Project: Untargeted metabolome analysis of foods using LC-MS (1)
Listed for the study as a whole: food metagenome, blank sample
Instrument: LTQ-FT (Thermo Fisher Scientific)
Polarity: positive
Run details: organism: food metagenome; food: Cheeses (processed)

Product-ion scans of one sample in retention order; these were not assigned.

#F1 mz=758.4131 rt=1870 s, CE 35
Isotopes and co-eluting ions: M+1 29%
[244.0479, 4]
[341.3054, 3]
[358.1818, 5]
[384.3818, 2]
[443.1555, 2]
[453.1901, 2]
[454.2554, 3]
[471.2907, 10]
[498.3102, 10]
[515.4397, 51]
[522.3012, 2]
[539.2813, 3]
[549.3395, 2]
[567.3368, 3]
[584.4473, 4]
[723.4912, 8]
[724.5325, 6]
[740.5024, 15]
[741.5207, 100]
[742.4731, 4]

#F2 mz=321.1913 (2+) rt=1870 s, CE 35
[263.1658, 15]
[264.2230, 10]
[290.2515, 3]
[298.7477, 5]
[313.3532, 100]
[362.3270, 5]
[363.3152, 3]
[379.2563, 9]
[380.3544, 13]
[381.3533, 2]
[495.4086, 3]
[514.3160, 3]

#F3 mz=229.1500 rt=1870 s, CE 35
[69.8866, 2]
[85.9858, 3]
[115.9262, 100]

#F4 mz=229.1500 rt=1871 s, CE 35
[85.9967, 4]
[115.9181, 100]

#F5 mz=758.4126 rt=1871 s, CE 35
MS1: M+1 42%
[244.2386, 3]
[322.1164, 2]
[341.2759, 5]
[358.2250, 6]
[401.3359, 2]
[453.3510, 2]
[454.2050, 3]
[471.2288, 11]
[498.4441, 11]
[515.4561, 50]
[522.2056, 4]
[539.2714, 4]
[567.3989, 4]
[584.4212, 6]
[722.5387, 2]
[723.5560, 9]
[724.5286, 8]
[740.6144, 20]
[741.5043, 100]
[742.5553, 4]

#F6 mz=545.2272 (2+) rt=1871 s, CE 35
[215.0910, 2]
[243.1394, 5]
[300.0706, 5]
[346.2100, 9]
[385.1824, 3]
[399.2023, 3]
[413.1354, 18]
[422.7660, 3]
[444.1564, 9]
[478.8370, 3]
[487.5422, 8]
[488.3947, 4]
[496.4943, 100]
[497.3775, 6]
[527.3506, 5]
[528.3077, 3]
[536.5253, 11]
[537.3320, 3]
[646.3918, 18]
[647.3740, 6]
[715.4839, 3]
[719.2543, 9]
[720.2657, 2]
[749.4628, 7]
[750.4913, 2]
[844.4092, 3]
[847.3818, 24]
[848.4978, 7]
[849.4977, 2]
[942.5458, 4]
[976.6356, 3]

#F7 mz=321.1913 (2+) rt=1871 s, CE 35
[263.1566, 15]
[264.1857, 11]
[290.3480, 3]
[298.8303, 6]
[313.2024, 100]
[313.8258, 16]
[362.3354, 5]
[363.3904, 4]
[379.2703, 10]
[380.2863, 16]
[381.3646, 2]
[495.3398, 3]
[514.3072, 3]

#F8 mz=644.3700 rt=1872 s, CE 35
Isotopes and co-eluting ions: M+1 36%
[244.1861, 3]
[339.1266, 8]
[357.1091, 5]
[361.2490, 2]
[362.3718, 5]
[363.3007, 5]
[379.3686, 5]
[380.3094, 9]
[381.3541, 8]
[382.3433, 3]
[383.2095, 3]
[384.3730, 5]
[401.2840, 5]
[402.3009, 3]
[452.2191, 2]
[498.5814, 3]
[515.4130, 47]
[609.5828, 6]
[610.3981, 2]
[625.5019, 2]
[626.4752, 100]
[627.5132, 33]

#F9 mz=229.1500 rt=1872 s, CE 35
[86.0566, 3]
[115.9463, 100]

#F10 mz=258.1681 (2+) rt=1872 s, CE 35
[175.1377, 2]
[200.0831, 14]
[228.0431, 60]
[228.7154, 7]
[241.1697, 24]
[249.5629, 100]
[288.2352, 76]
[341.3003, 2]
[401.3406, 4]
[481.5187, 3]

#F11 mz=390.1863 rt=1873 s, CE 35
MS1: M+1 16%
[132.0788, 8]
[240.9852, 5]
[259.1572, 7]
[354.1718, 6]
[372.0962, 100]

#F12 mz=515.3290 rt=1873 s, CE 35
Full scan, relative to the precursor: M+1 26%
[175.1461, 9]
[199.9787, 3]
[228.0950, 5]
[271.1949, 8]
[341.1875, 13]
[453.4122, 2]
[463.5688, 2]
[480.3976, 8]
[481.3525, 7]
[497.5489, 16]
[498.4127, 100]
[505.7528, 2]

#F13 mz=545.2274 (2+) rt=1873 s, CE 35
[243.0759, 5]
[246.1516, 2]
[300.0641, 6]
[346.1812, 7]
[385.1903, 3]
[399.1213, 5]
[413.2410, 20]
[444.0992, 9]
[471.9850, 2]
[487.6718, 8]
[496.4907, 100]
[497.4509, 6]
[518.4739, 2]
[522.5575, 2]
[527.3038, 4]
[528.1347, 5]
[536.5931, 15]
[646.4146, 20]
[647.3934, 5]
[715.4003, 3]
[719.2855, 10]
[720.4265, 2]
[749.4219, 6]
[844.3668, 2]
[845.4683, 3]
[847.3550, 23]
[848.4396, 8]
[942.4100, 4]
[943.4349, 2]
[976.5181, 2]
[977.6082, 2]

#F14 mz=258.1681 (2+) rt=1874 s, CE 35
[175.1368, 2]
[200.1098, 15]
[228.0419, 61]
[228.7651, 8]
[241.1734, 25]
[249.5479, 100]
[288.2430, 75]
[341.2465, 4]
[401.4174, 5]
[481.4719, 3]

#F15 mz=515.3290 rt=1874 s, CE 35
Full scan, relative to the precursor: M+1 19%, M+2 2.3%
[175.1659, 8]
[228.0930, 7]
[271.1953, 6]
[323.2833, 3]
[341.2474, 15]
[394.2029, 2]
[463.2477, 2]
[480.3834, 10]
[481.4794, 8]
[497.4285, 11]
[498.3768, 100]
[505.7421, 2]

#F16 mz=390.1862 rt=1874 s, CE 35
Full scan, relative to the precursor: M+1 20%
[131.9540, 8]
[241.1223, 4]
[259.0157, 7]
[354.0472, 7]
[372.0774, 100]

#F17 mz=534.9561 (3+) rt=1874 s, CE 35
[244.1694, 9]
[249.1754, 19]
[284.1294, 10]
[377.1691, 18]
[384.9072, 100]
[409.5940, 14]
[418.3448, 33]
[446.7042, 8]
[448.8707, 10]
[459.3510, 7]
[467.1863, 6]
[485.3777, 11]
[514.5739, 8]
[522.4193, 11]
[523.5064, 8]
[550.1579, 13]
[558.3262, 15]
[576.4837, 11]
[587.2819, 7]
[614.2014, 27]
[669.1497, 15]
[669.7520, 23]
[670.5662, 6]
[671.5052, 29]
[672.5154, 12]
[678.0417, 27]
[678.9534, 19]
[680.7391, 39]
[707.3615, 48]
[708.4484, 16]
[738.1412, 7]
[768.4765, 93]
[769.4747, 39]
[770.5612, 9]
[835.4014, 34]
[836.5803, 15]

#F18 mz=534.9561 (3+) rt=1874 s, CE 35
[221.1534, 6]
[244.1144, 8]
[249.0633, 20]
[377.2211, 22]
[384.9349, 100]
[409.8151, 7]
[418.4907, 38]
[449.0810, 19]
[459.2133, 8]
[466.8775, 9]
[485.3279, 12]
[501.7664, 7]
[505.3115, 12]
[522.4443, 7]
[525.2781, 7]
[550.0554, 20]
[558.3786, 8]
[559.5486, 6]
[576.4491, 12]
[587.3738, 6]
[614.1669, 39]
[653.4291, 8]
[669.4022, 31]
[670.1904, 13]
[671.4592, 19]
[672.1847, 17]
[678.2627, 36]
[680.6999, 34]
[707.4080, 57]
[708.4384, 26]
[738.2695, 14]
[768.5082, 77]
[769.5272, 32]
[770.5817, 11]
[835.5533, 32]
[836.5958, 15]

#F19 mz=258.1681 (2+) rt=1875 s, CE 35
[175.0788, 3]
[200.1556, 14]
[228.0884, 68]
[241.1891, 26]
[249.5606, 100]
[288.2590, 71]
[401.3767, 4]

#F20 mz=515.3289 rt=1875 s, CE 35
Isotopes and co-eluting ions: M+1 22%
[175.1660, 7]
[228.1122, 6]
[271.3050, 8]
[323.2865, 3]
[324.2161, 2]
[341.3317, 14]
[453.4561, 2]
[462.5276, 2]
[463.5004, 3]
[480.5060, 8]
[481.4109, 6]
[497.5466, 12]
[498.4284, 100]

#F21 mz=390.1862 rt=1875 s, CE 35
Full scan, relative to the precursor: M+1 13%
[132.0392, 8]
[241.0047, 5]
[259.0239, 7]
[354.2332, 6]
[372.1269, 100]

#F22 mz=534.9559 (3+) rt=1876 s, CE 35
[249.0240, 16]
[284.1343, 8]
[377.2689, 16]
[384.9182, 100]
[409.7726, 10]
[410.5222, 7]
[417.7795, 7]
[418.5020, 33]
[447.0411, 6]
[449.1714, 12]
[485.4571, 13]
[486.5425, 9]
[505.3062, 11]
[514.4841, 7]
[550.1122, 21]
[558.3603, 10]
[576.4388, 15]
[614.3094, 40]
[616.5463, 9]
[653.4004, 10]
[669.3740, 49]
[670.4611, 6]
[671.6526, 23]
[672.5905, 7]
[677.9742, 17]
[678.7966, 16]
[680.6518, 29]
[701.6295, 9]
[707.3860, 57]
[708.4738, 13]
[728.8868, 6]
[768.5299, 86]
[769.4762, 30]
[770.5421, 6]
[835.4725, 22]
[836.4974, 18]

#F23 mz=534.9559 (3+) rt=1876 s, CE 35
[244.2613, 8]
[249.1216, 19]
[377.2711, 24]
[384.9947, 100]
[409.5435, 19]
[418.4954, 55]
[446.6721, 10]
[449.0745, 18]
[485.4533, 14]
[505.3774, 9]
[514.6254, 10]
[525.3764, 7]
[550.1412, 26]
[558.4329, 12]
[576.3857, 16]
[614.1855, 44]
[615.1047, 8]
[653.4617, 8]
[669.3906, 40]
[670.2344, 24]
[671.5778, 30]
[672.5045, 14]
[678.2540, 30]
[679.1404, 8]
[680.4959, 22]
[681.2052, 22]
[707.4561, 60]
[708.4866, 24]
[709.5206, 10]
[737.9169, 8]
[738.6265, 10]
[768.5511, 98]
[769.5787, 37]
[770.4630, 11]
[835.4863, 41]
[836.5338, 14]

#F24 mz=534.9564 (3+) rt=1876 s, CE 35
[221.1434, 6]
[244.2308, 6]
[249.1317, 24]
[284.1455, 8]
[377.1384, 20]
[384.9252, 100]
[409.7567, 13]
[418.5089, 34]
[448.9894, 20]
[459.2401, 7]
[485.4549, 12]
[486.5817, 8]
[505.2747, 6]
[514.3459, 7]
[523.7676, 9]
[550.0513, 14]
[550.9908, 6]
[558.4839, 7]
[576.4171, 11]
[587.5322, 7]
[614.2299, 30]
[653.4544, 7]
[669.4072, 31]
[670.1291, 23]
[671.4982, 26]
[672.5579, 16]
[678.1822, 22]
[680.5029, 25]
[681.2383, 12]
[707.3956, 56]
[708.4395, 16]
[738.1307, 11]
[768.4756, 77]
[769.4791, 29]
[835.4778, 34]
[836.4857, 11]

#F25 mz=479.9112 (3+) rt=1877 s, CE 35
[199.0700, 3]
[226.9895, 5]
[549.5566, 4]
[589.6956, 3]
[597.7838, 3]
[606.5449, 100]
[607.4726, 2]
[663.1061, 31]
[969.5189, 3]

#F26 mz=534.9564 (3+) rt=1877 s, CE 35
[244.0997, 11]
[249.1380, 19]
[377.2341, 24]
[384.9473, 99]
[409.6414, 9]
[418.4575, 43]
[419.3519, 8]
[448.7596, 13]
[459.3659, 9]
[485.3522, 15]
[486.5435, 11]
[505.3029, 12]
[514.5312, 9]
[523.6529, 9]
[525.3492, 8]
[550.1697, 21]
[558.4808, 10]
[576.5058, 13]
[614.2319, 37]
[615.2327, 8]
[653.3619, 8]
[669.5014, 47]
[670.6225, 8]
[671.6133, 22]
[672.4948, 9]
[678.0712, 31]
[678.7750, 9]
[680.6430, 41]
[681.5391, 9]
[707.3818, 58]
[708.4902, 22]
[738.1724, 10]
[768.5364, 100]
[769.5545, 43]
[835.4592, 30]
[836.5632, 14]

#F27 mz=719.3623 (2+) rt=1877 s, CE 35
[243.0916, 5]
[499.4114, 9]
[532.8963, 6]
[566.8665, 5]
[575.6310, 16]
[580.3260, 7]
[581.0103, 8]
[589.5186, 73]
[597.6906, 5]
[606.4881, 40]
[610.3618, 5]
[628.3596, 21]
[632.1965, 24]
[637.4482, 8]
[645.9671, 58]
[646.6373, 16]
[663.1976, 12]
[696.5071, 5]
[701.8994, 11]
[702.5916, 5]
[710.6005, 14]
[743.4987, 5]
[810.4750, 24]
[811.5411, 10]
[822.4515, 11]
[939.5476, 13]
[951.4146, 8]
[969.4445, 100]
[970.4778, 37]
[1040.5353, 13]
[1041.5975, 7]
[1064.6868, 8]
[1097.6073, 8]
[1177.7202, 10]
[1211.6261, 12]
[1212.6483, 6]

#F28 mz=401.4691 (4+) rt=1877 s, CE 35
[221.0667, 8]
[226.0690, 5]
[249.1793, 22]
[279.9205, 7]
[288.7210, 5]
[364.4258, 7]
[366.6497, 5]
[373.5946, 6]
[374.2373, 6]
[377.2242, 7]
[384.6683, 12]
[385.5688, 5]
[393.0132, 8]
[394.1270, 5]
[411.3473, 7]
[439.1798, 6]
[444.9184, 9]
[446.7216, 100]
[447.4438, 12]
[448.4535, 11]
[449.1555, 5]
[452.6762, 10]
[454.3279, 9]
[485.3386, 7]
[486.3562, 4]
[505.1844, 5]
[514.3325, 5]
[550.1386, 19]
[551.2935, 5]
[560.1921, 6]
[615.5518, 7]
[616.6494, 12]
[671.5821, 9]
[680.7275, 17]
[707.3586, 6]
[768.4894, 10]

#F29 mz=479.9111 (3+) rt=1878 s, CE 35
[199.1695, 3]
[227.1149, 4]
[532.9535, 3]
[549.5196, 2]
[589.6163, 4]
[598.0414, 4]
[606.5476, 100]
[607.4400, 2]
[645.9937, 2]
[663.1047, 30]
[969.4189, 4]

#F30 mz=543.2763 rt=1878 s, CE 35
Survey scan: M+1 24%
[226.1871, 3]
[373.2129, 100]
[396.1971, 2]
[481.1782, 2]
[509.4169, 2]
[525.1851, 2]

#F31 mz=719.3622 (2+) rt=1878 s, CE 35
[243.2142, 4]
[341.1455, 4]
[398.3387, 4]
[469.4615, 5]
[499.3792, 7]
[532.9355, 9]
[549.4359, 4]
[575.5742, 12]
[580.5919, 15]
[589.4902, 43]
[606.4453, 18]
[607.0734, 8]
[628.3624, 14]
[631.9111, 15]
[632.5851, 7]
[637.7486, 8]
[646.1124, 71]
[662.9289, 5]
[701.6661, 6]
[710.6668, 11]
[810.4324, 25]
[811.5588, 8]
[822.5213, 9]
[939.4902, 10]
[940.5219, 5]
[951.5759, 5]
[969.4968, 100]
[970.4983, 29]
[1040.6311, 14]
[1064.6174, 10]
[1097.6399, 7]
[1098.5575, 5]
[1177.6505, 9]
[1178.6758, 5]
[1211.6750, 10]
[1212.7390, 5]

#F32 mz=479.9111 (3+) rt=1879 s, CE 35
[199.1373, 3]
[227.0578, 5]
[549.3825, 2]
[589.5667, 2]
[597.8194, 5]
[606.5660, 100]
[607.4765, 9]
[663.1478, 25]
[664.0562, 2]
[969.4775, 3]

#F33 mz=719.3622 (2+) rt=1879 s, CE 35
[341.1713, 5]
[469.3179, 5]
[499.2884, 8]
[532.9190, 6]
[549.5269, 5]
[575.6740, 13]
[580.5890, 12]
[589.5699, 69]
[606.6019, 32]
[610.4221, 7]
[628.3589, 15]
[632.1125, 19]
[637.4143, 9]
[645.9142, 63]
[646.5976, 33]
[662.9598, 8]
[696.6312, 5]
[701.8350, 5]
[710.7656, 21]
[743.4764, 6]
[810.5046, 24]
[811.5378, 9]
[822.3644, 14]
[939.5212, 14]
[940.5034, 7]
[950.5630, 6]
[951.4763, 6]
[969.4905, 100]
[970.4953, 54]
[1040.5115, 9]
[1064.5149, 6]
[1097.6326, 9]
[1177.6445, 9]
[1178.7087, 6]
[1211.6847, 9]
[1212.6539, 6]

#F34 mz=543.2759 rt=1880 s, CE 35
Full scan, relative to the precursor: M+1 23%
[226.1779, 2]
[373.2275, 100]
[396.2305, 3]
[525.3346, 2]

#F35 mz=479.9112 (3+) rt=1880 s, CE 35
[199.1130, 3]
[227.0732, 4]
[533.0504, 2]
[549.4510, 3]
[597.6582, 3]
[606.5512, 100]
[663.1336, 28]
[969.4421, 5]

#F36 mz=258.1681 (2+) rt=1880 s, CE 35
[175.1320, 2]
[200.0701, 12]
[228.0586, 58]
[228.9677, 8]
[241.2384, 25]
[249.6528, 100]
[288.2242, 68]
[289.2449, 8]
[401.3427, 4]

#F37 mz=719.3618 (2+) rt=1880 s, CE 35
[452.5113, 4]
[469.3680, 4]
[499.3815, 9]
[566.3597, 4]
[575.5396, 18]
[580.6011, 14]
[589.5146, 59]
[597.6113, 5]
[606.5156, 18]
[610.4387, 6]
[628.3630, 21]
[632.1211, 22]
[637.1252, 10]
[645.9357, 33]
[646.5464, 30]
[663.0853, 10]
[695.3775, 4]
[701.8364, 10]
[709.4337, 4]
[710.5706, 14]
[743.4521, 5]
[810.4739, 25]
[811.5166, 4]
[822.4849, 14]
[939.4567, 17]
[940.4944, 7]
[951.4490, 9]
[969.4743, 100]
[970.5906, 36]
[1040.6545, 14]
[1064.6083, 4]
[1065.6207, 6]
[1097.6199, 10]
[1177.8070, 7]
[1211.6208, 8]
[1212.5345, 6]

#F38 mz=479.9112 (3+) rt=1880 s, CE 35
[199.1699, 2]
[226.9550, 5]
[549.5520, 3]
[597.3911, 3]
[598.0665, 4]
[606.5783, 100]
[607.4869, 10]
[662.9069, 12]
[663.6188, 15]
[969.5080, 3]

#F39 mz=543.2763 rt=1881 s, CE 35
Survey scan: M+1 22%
[226.1657, 3]
[373.1915, 100]
[396.2646, 3]
[525.3365, 2]

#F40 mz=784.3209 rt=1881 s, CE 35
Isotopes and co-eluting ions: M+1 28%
[617.4828, 4]
[686.4269, 100]
[766.4062, 4]
